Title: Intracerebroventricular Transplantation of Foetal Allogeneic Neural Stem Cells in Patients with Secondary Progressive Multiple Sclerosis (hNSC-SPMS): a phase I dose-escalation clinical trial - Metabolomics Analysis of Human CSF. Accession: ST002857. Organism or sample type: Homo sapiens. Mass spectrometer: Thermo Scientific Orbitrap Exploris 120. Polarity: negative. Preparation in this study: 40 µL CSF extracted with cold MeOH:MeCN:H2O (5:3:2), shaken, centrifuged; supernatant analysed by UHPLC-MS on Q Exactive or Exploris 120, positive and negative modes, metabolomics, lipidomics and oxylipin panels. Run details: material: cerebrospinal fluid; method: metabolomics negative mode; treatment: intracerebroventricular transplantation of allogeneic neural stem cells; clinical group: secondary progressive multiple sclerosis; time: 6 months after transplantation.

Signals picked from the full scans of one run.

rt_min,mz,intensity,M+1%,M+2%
3.75,894.1565,5.9e5,70,42
3.75,701.5940,4.7e5,51,-
3.75,65.0145,4.7e5,-,-
3.75,365.1641,4.3e5,-,-
3.75,285.0832,3.0e5,-,-
3.75,685.1155,3.0e5,61,43
3.75,617.4821,2.9e5,49,-
3.75,449.2945,2.6e5,-,-
3.75,677.5497,2.4e5,38,28
3.75,174.8871,2.4e5,-,-
3.75,241.2173,2.2e5,-,-
3.75,371.1382,2.1e5,-,-
3.75,581.1404,1.6e5,50,-
3.75,803.1603,1.6e5,71,56
3.75,779.1160,1.4e5,-,-
3.75,806.1047,1.4e5,-,-
3.75,585.5285,1.3e5,-,-
3.75,516.3910,1.3e5,-,-
3.75,617.2312,1.2e5,-,-
3.75,300.0435,1.1e5,-,-
3.75,313.1145,9.5e4,-,-
3.75,611.3293,9.1e4,-,-
3.75,524.1343,8.5e4,-,-
3.75,119.9329,8.1e4,-,-
3.76,511.3586,6.5e5,37,-
3.76,417.3406,5.8e5,28,-
3.76,329.2883,3.7e5,-,-
3.76,166.9937,2.7e5,-,-
3.76,281.2486,2.5e5,-,-
3.76,129.0557,2.5e5,-,-
3.76,607.2023,2.2e5,-,-
3.76,121.0296,1.9e5,-,-
3.76,453.2710,1.9e5,-,-
3.76,721.0930,1.8e5,72,-
3.76,519.1039,1.8e5,-,-
3.76,163.0401,1.4e5,-,-
3.76,159.0663,1.4e5,-,-
3.76,447.0815,1.3e5,-,-
3.76,140.9861,1.3e5,-,-
3.76,357.0138,1.2e5,-,-
3.76,781.1145,1.2e5,-,-
3.76,176.8843,1.2e5,-,-
3.76,653.4591,1.2e5,-,-
3.76,820.1368,1.1e5,-,-
3.76,817.1578,1.0e5,-,-
3.76,337.2361,1.0e5,-,-
3.76,207.1058,9.5e4,-,-
3.76,579.3575,9.0e4,-,-
3.76,179.0714,7.3e4,-,-
3.76,535.1348,7.2e4,-,-
3.76,128.0353,1.2e6,-,-
3.76,393.2776,3.2e5,-,-
3.76,403.3065,3.2e5,26,-
3.76,117.0193,2.5e5,-,-
3.76,94.9807,2.4e5,-,-
3.76,136.8632,2.2e5,-,-
3.76,508.1217,1.9e5,-,-
3.76,368.2654,1.7e5,-,-
3.76,683.1725,1.5e5,-,-
3.76,201.9062,1.3e5,-,-
3.76,631.2467,1.3e5,-,-
3.76,170.0071,1.3e5,-,-
3.76,403.2885,1.2e5,-,-
3.76,351.2208,1.1e5,-,-
3.76,954.1234,1.1e5,91,-
3.76,257.8464,1.1e5,-,-
3.76,241.0745,1.0e5,-,-
3.76,443.1417,9.0e4,-,-
3.76,581.1040,8.4e4,-,-
3.76,173.0456,8.4e4,-,-
3.76,231.0874,8.3e4,-,-
3.76,444.2451,8.0e4,-,-
3.76,171.0663,7.8e4,-,-
3.76,203.0561,7.8e4,-,-
3.76,804.6127,7.7e4,-,-
3.76,401.1302,7.7e4,-,-
3.76,72.9931,7.2e4,-,-
3.76,371.1203,7.0e4,-,-
3.76,245.1030,6.7e4,-,-
3.77,155.0018,1.4e6,-,-
3.77,103.0401,1.3e6,6,-
3.77,101.0244,5.1e5,-,-
3.77,669.1749,4.8e5,64,35
3.77,103.0037,3.8e5,-,-
3.77,846.6228,3.5e5,53,28
3.77,232.9246,3.4e5,-,-
3.77,172.9579,2.9e5,-,-
3.77,179.0350,2.9e5,-,-
3.77,165.0194,2.5e5,-,-
3.77,149.0608,2.4e5,-,-
3.77,75.0088,1.7e5,-,-
3.77,869.6753,1.7e5,55,-
3.77,185.0431,1.5e5,-,-
3.77,116.0353,1.4e5,-,-
3.77,705.0969,1.3e5,46,60
3.77,215.0924,1.3e5,-,-
3.77,131.0350,1.2e5,-,-
3.77,269.2487,1.1e5,-,-
3.77,149.9447,9.9e4,-,-
3.77,93.0013,9.9e4,-,-
3.77,653.1435,8.7e4,-,-
3.77,819.1366,7.8e4,-,-
3.77,185.0820,7.4e4,-,-
3.77,411.1698,6.9e4,-,-
3.77,445.0848,6.0e5,32,-
3.77,160.9355,4.3e5,-,-
3.77,669.1206,3.0e5,-,-
3.77,92.9280,2.4e5,-,-
3.77,871.6910,2.3e5,47,-
3.77,671.1183,1.4e5,-,-
3.77,818.5917,1.3e5,-,-
3.77,832.6075,1.2e5,-,-
3.77,536.3808,1.1e5,-,-
3.77,687.5787,1.1e5,-,-
3.77,870.6226,9.3e4,-,-
3.77,743.1937,8.9e4,-,-
3.77,136.8917,7.8e5,-,-
3.77,593.1224,5.9e5,53,32
3.77,351.2028,4.9e5,14,-
3.77,655.1592,4.2e5,51,33
3.77,523.1335,2.9e5,-,-
3.77,167.8366,2.8e5,-,-
3.77,221.8005,2.0e5,-,-
3.77,729.1417,1.8e5,44,-
3.77,94.9251,1.8e5,-,-
3.77,214.8330,1.7e5,-,-
3.77,161.9136,1.3e5,-,-
3.77,843.6599,9.9e4,-,-
3.77,820.6070,9.8e4,-,-
3.77,857.6757,9.6e4,-,-
3.77,130.9574,9.1e4,-,-
3.77,311.0992,8.8e4,-,-
3.77,729.1779,8.1e4,-,-
3.77,823.1856,7.3e4,-,-
3.78,223.7984,2.7e5,-,-
3.78,169.8336,2.0e5,-,-
3.78,212.8347,1.4e5,-,-
3.78,225.7958,1.2e5,-,-
3.78,844.6071,9.7e4,-,-
3.78,684.1731,7.0e4,-,-
3.78,187.0976,2.7e5,-,-
3.78,173.0819,2.2e5,-,-
3.78,208.9346,2.0e5,-,-
3.78,145.0507,1.4e5,-,-
3.79,521.1373,1.3e6,34,-
3.79,136.8632,1.5e5,-,-
3.79,210.9314,9.1e4,-,-
3.79,224.8035,8.8e4,-,-
3.79,465.1093,7.8e4,-,-
3.79,245.8450,7.5e4,-,-
3.79,217.0030,6.9e5,-,-
3.79,234.9758,6.4e5,6,37
3.79,235.9737,4.4e5,-,-
3.79,115.0401,2.2e5,-,-
3.79,187.0099,1.9e5,-,-
3.79,119.9470,1.5e5,-,-
3.79,202.9874,1.2e5,-,-
3.79,100.9336,1.1e5,-,-
3.79,291.0074,1.1e5,-,-
3.79,171.0281,8.2e4,-,-
3.79,124.0016,7.2e4,-,-
3.79,146.9831,7.1e4,-,-
3.80,201.0255,9.3e5,12,17
3.80,156.9909,3.6e5,-,-
3.80,146.9660,3.5e5,-,-
3.80,174.0020,2.0e5,-,-
3.80,223.0207,2.0e5,-,-
3.80,305.0232,1.4e5,-,-
3.80,209.0043,9.1e4,-,-
3.80,403.2703,7.2e4,-,-
3.80,121.9440,7.1e4,-,-
3.80,142.9752,6.9e4,-,-
3.80,272.8833,4.5e5,-,-
3.80,171.1027,3.2e5,-,-
3.80,157.0870,2.5e5,-,-
3.80,269.2122,2.0e5,-,-
3.80,192.9114,1.5e5,-,-
3.80,297.2436,1.4e5,-,-
3.80,143.0714,1.2e5,-,-
3.80,315.1813,6.8e4,-,-
3.81,118.9244,6.3e5,-,-
3.81,242.1761,1.9e5,-,-
3.81,185.1183,1.8e5,-,-
3.81,162.9312,9.6e4,-,-
3.81,174.9537,9.6e4,-,-
3.81,200.8929,1.3e6,-,-
3.81,277.8744,6.4e5,-,-
3.81,278.8703,4.0e5,-,-
3.81,180.9405,3.2e5,-,-
3.81,176.9492,3.1e5,-,-
3.81,201.8928,2.6e5,-,-
3.81,122.9695,2.1e5,-,-
3.81,279.8703,8.1e4,-,-
3.81,297.1531,8.0e4,-,-
3.81,199.1340,7.9e4,-,-
3.81,173.0091,7.5e4,-,-
3.82,96.9601,1.2e6,-,-
3.82,98.9720,1.1e6,-,-
3.82,178.9449,5.5e5,-,-
3.82,96.9763,2.2e5,-,-
3.82,132.9002,1.9e5,-,-
3.82,356.8476,1.7e5,25,37
3.82,137.8918,1.6e5,-,-
3.82,436.8205,1.6e5,-,-
3.82,156.9974,1.6e5,-,-
3.82,158.9931,1.5e5,-,-
3.82,311.1688,1.5e5,-,-
3.82,213.1496,1.5e5,-,-
3.82,122.0724,1.3e5,-,-
3.82,216.9094,1.1e5,-,-
3.82,244.9394,1.0e5,-,-
3.82,416.8145,9.1e4,-,-
3.82,238.8915,8.9e4,-,-
3.82,260.8734,8.8e4,-,-
3.82,158.9254,7.3e4,-,-
3.82,320.8806,7.1e4,-,-
3.82,136.8917,1.3e6,-,-
3.82,135.8948,4.6e5,-,-
3.82,238.9121,2.7e5,-,-
3.82,236.9160,2.5e5,-,-
3.82,340.7961,1.4e5,-,-
3.82,316.8899,1.4e5,24,52
3.82,196.8853,1.1e5,-,-
3.82,334.7974,1.0e5,-,-
3.82,292.8997,9.2e4,-,-
3.82,258.9178,9.0e4,-,-
3.82,236.8782,8.2e4,-,-
3.82,240.9080,7.8e4,-,-
3.82,227.1652,7.7e4,-,-
3.82,372.8625,7.5e4,-,-
3.82,257.1758,5.6e5,-,-
3.82,157.1234,4.2e5,9,-
3.82,352.8562,2.6e5,35,106
3.82,290.9033,1.6e5,-,-
3.82,338.7952,1.2e5,-,-
3.82,325.1844,1.1e5,-,-
3.82,103.9567,7.6e4,-,-
3.82,256.9223,7.3e4,-,-
3.82,339.7963,6.9e4,-,-
3.83,114.9361,4.4e5,-,-
3.83,238.8701,2.0e5,-,-
3.83,337.7965,1.0e5,-,-
3.83,171.1391,4.5e5,11,-
3.83,88.9880,3.3e5,-,-
3.83,240.8708,2.8e5,-,-
3.83,147.9465,2.3e5,-,-
3.83,237.8712,1.9e5,26,57
3.83,162.8935,1.7e5,-,-
3.83,236.8705,1.0e5,-,-
3.83,205.8671,7.9e4,-,-
3.84,234.8722,1.6e5,-,-
3.84,242.8727,1.1e5,-,-
3.84,271.2279,9.6e4,-,-
3.85,78.9189,4.1e5,-,-
3.85,185.1547,1.4e5,-,-
3.85,114.9361,5.5e5,-,-
3.86,203.8689,7.4e4,-,-
3.86,130.9312,3.4e5,-,-
3.86,116.9344,2.5e5,-,-
3.86,78.9189,4.1e5,-,-
3.86,273.8831,1.2e5,-,-
3.87,114.9362,5.5e5,-,-
3.87,199.1703,2.3e5,14,-
3.87,132.9294,1.7e5,-,-
3.87,365.2673,1.1e5,-,-
3.87,82.9542,6.8e4,-,-
3.88,379.2521,1.7e5,22,-
3.88,78.9590,8.1e4,-,-
3.88,329.2698,2.1e5,19,-
3.88,118.9269,2.0e5,-,-
3.88,213.1860,1.5e5,-,-
3.89,383.1895,8.1e5,16,-
3.89,272.8832,6.5e5,-,-
3.89,204.9706,1.2e5,-,-
3.89,225.1860,1.4e5,-,-
3.89,176.8953,9.7e4,-,-
3.90,314.0825,1.6e5,-,-
3.90,339.0029,8.8e4,22,-
3.90,195.9058,7.5e5,11,-
3.90,192.9114,2.6e5,-,-
3.90,350.8605,6.7e4,-,-
3.91,149.0096,2.6e5,-,-
3.91,191.0197,2.0e5,-,-
3.92,227.2017,2.6e5,-,-
3.93,106.0411,9.0e4,-,-
3.95,96.9697,3.5e5,-,-
3.95,133.0143,7.4e4,-,-
3.96,172.9579,1.8e5,-,-
3.96,161.1004,1.2e5,-,-
3.98,389.0765,8.9e4,-,-
3.98,118.9269,1.9e5,-,-
3.99,78.9591,8.8e4,-,-
4.00,96.9601,3.5e5,-,-
4.00,294.8311,1.7e5,-,-
4.01,217.8539,1.1e5,-,-
4.02,216.8538,4.7e5,-,-
4.04,196.8949,7.1e4,-,-
4.04,191.0198,3.1e5,-,-
4.04,256.8463,2.1e5,-,-
4.07,65.0145,3.5e5,-,-
4.09,83.0251,1.9e5,-,-
4.11,96.9601,2.9e5,-,-
4.14,65.0145,2.8e5,-,-
4.17,352.9455,1.0e5,-,-
4.17,204.9706,2.4e5,-,-
4.17,246.9812,2.0e5,-,-
4.17,270.9425,1.3e5,-,-
4.17,100.9857,1.1e5,-,-
4.17,392.9381,7.5e4,-,-
4.17,368.9767,6.9e4,-,-
4.18,181.0095,2.1e5,-,-
4.18,116.9725,2.1e5,-,-
4.18,142.0203,1.5e5,-,-
4.18,162.9601,7.8e4,-,-
4.18,310.9350,1.1e5,-,-
4.18,286.9737,1.3e5,-,-
4.18,328.9844,7.7e4,-,-
4.19,149.0096,1.9e5,-,-
4.19,182.9887,6.9e4,-,-
4.20,176.9837,9.4e4,-,-
4.21,116.9725,1.7e5,-,-
4.23,106.0411,1.3e5,-,-
4.23,109.0408,7.7e4,-,-
4.27,93.0207,1.3e5,-,-
4.30,167.0377,1.1e5,-,-
4.32,74.0248,1.5e5,-,-
4.34,109.0408,9.3e4,-,-
4.34,149.0096,1.4e5,-,-
4.37,93.0207,1.2e5,-,-
4.40,149.0096,1.3e5,-,-
4.43,93.0207,1.2e5,-,-
4.45,114.9341,1.7e5,-,-
4.45,68.0142,1.8e5,-,-
4.45,97.0408,8.7e4,-,-
4.45,109.0408,8.1e4,-,-
4.49,109.0408,8.3e4,-,-
4.51,114.9341,1.7e5,-,-
4.52,116.9725,1.4e5,-,-
4.52,93.0207,1.2e5,-,-
4.59,93.0207,1.4e5,-,-
4.65,93.0207,1.3e5,-,-
4.66,114.9341,1.6e5,-,-
4.68,93.0207,1.1e5,-,-
4.74,93.0207,1.2e5,-,-
4.79,75.0088,1.6e5,-,-
4.82,86.0248,1.2e5,-,-
4.83,93.0207,1.2e5,-,-
4.90,93.0207,1.3e5,-,-
4.98,93.0207,1.2e5,-,-
4.98,87.0088,1.0e5,-,-
